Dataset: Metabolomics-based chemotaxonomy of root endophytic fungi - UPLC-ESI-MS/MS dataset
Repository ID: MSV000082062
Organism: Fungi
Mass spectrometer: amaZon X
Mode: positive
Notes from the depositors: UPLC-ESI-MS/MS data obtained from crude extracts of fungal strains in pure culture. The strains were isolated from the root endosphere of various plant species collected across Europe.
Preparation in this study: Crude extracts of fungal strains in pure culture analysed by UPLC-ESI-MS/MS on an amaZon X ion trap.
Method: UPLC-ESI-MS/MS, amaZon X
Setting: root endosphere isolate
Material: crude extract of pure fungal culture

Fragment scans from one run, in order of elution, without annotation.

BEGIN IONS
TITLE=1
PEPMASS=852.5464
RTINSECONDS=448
835.340 21
833.346 9
821.429 12
760.460 9
756.302 17
737.365 10
721.634 9
708.392 12
708.195 11
707.400 91
706.374 100
572.897 12
560.205 11
526.053 12
514.990 10
438.011 27
437.030 42
428.151 15
409.002 11
399.140 22
398.125 43
397.101 14
END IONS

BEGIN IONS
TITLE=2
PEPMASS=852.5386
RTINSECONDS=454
835.228 28
834.433 14
834.087 19
831.344 10
821.211 16
708.356 13
707.714 18
707.326 41
706.390 100
614.242 16
583.220 14
558.334 14
524.064 14
508.931 11
432.897 13
426.774 10
399.079 19
398.145 11
381.308 16
380.866 10
355.928 10
320.866 13
END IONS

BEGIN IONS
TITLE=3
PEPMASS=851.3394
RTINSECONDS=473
834.223 3
833.228 3
832.335 5
814.465 2
813.189 2
707.450 2
707.305 5
706.370 12
438.004 26
436.949 100
398.251 2
END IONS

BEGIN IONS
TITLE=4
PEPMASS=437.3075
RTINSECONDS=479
406.896 9
399.245 7
390.178 18
376.085 38
375.085 100
373.798 4
335.084 32
312.896 23
303.080 8
274.960 15
263.049 3
222.959 27
214.209 13
213.084 19
211.084 19
207.022 15
180.957 13
177.022 31
155.147 46
END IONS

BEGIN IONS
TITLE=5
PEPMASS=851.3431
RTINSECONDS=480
834.355 26
833.271 12
832.344 29
831.285 13
819.357 14
816.022 18
815.178 10
802.434 12
773.281 10
713.181 12
707.387 72
706.485 21
706.325 100
601.053 12
599.116 12
583.335 15
529.991 13
437.939 35
436.994 82
398.013 16
375.902 17
318.277 33
END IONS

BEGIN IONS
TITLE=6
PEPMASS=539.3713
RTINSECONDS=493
523.117 11
522.061 30
521.077 100
520.115 3
509.021 3
503.991 4
503.042 5
482.047 12
481.072 21
479.055 6
478.089 8
477.044 3
460.970 9
457.991 3
368.991 8
367.910 8
367.023 14
365.927 3
348.949 4
332.991 5
305.932 4
238.991 4
END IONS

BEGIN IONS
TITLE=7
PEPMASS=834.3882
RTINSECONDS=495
817.286 44
816.356 58
815.996 29
815.464 36
815.171 30
758.265 41
737.334 31
572.135 36
571.201 29
569.902 41
567.053 28
553.038 100
534.072 27
492.994 39
491.973 99
490.014 27
476.904 47
475.013 39
473.932 92
472.963 28
459.031 29
318.098 42
END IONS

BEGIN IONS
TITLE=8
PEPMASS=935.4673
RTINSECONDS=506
933.457 17
918.324 33
917.384 14
917.214 19
916.470 14
900.482 25
898.255 15
890.447 17
889.992 17
881.460 23
843.554 17
762.214 15
669.286 22
639.243 18
628.178 15
513.990 20
497.164 28
481.117 48
480.116 24
479.143 100
478.032 14
463.058 23
END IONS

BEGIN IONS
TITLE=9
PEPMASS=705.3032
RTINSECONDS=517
697.740 19
688.395 75
687.684 20
686.913 21
686.211 18
685.296 58
669.358 72
668.205 23
651.386 23
634.401 33
634.206 23
632.207 22
616.334 35
598.211 37
590.147 18
535.241 22
508.225 22
507.137 100
464.837 21
440.276 18
399.973 20
266.969 20
END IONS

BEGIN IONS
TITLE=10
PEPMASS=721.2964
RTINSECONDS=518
705.185 40
704.992 32
703.284 100
702.482 92
686.160 34
685.310 77
684.347 42
667.321 62
659.303 31
650.278 34
649.315 78
648.522 46
579.147 43
576.212 32
561.085 30
431.899 30
428.081 37
425.932 85
420.022 37
294.959 33
285.991 34
279.210 31
END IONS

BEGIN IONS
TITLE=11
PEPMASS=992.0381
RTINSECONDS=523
552.118 3
498.234 3
497.186 26
496.219 100
479.198 18
478.187 51
END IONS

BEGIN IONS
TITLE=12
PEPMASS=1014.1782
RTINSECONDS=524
520.175 4
519.159 30
518.219 100
432.076 8
431.107 37
415.079 9
END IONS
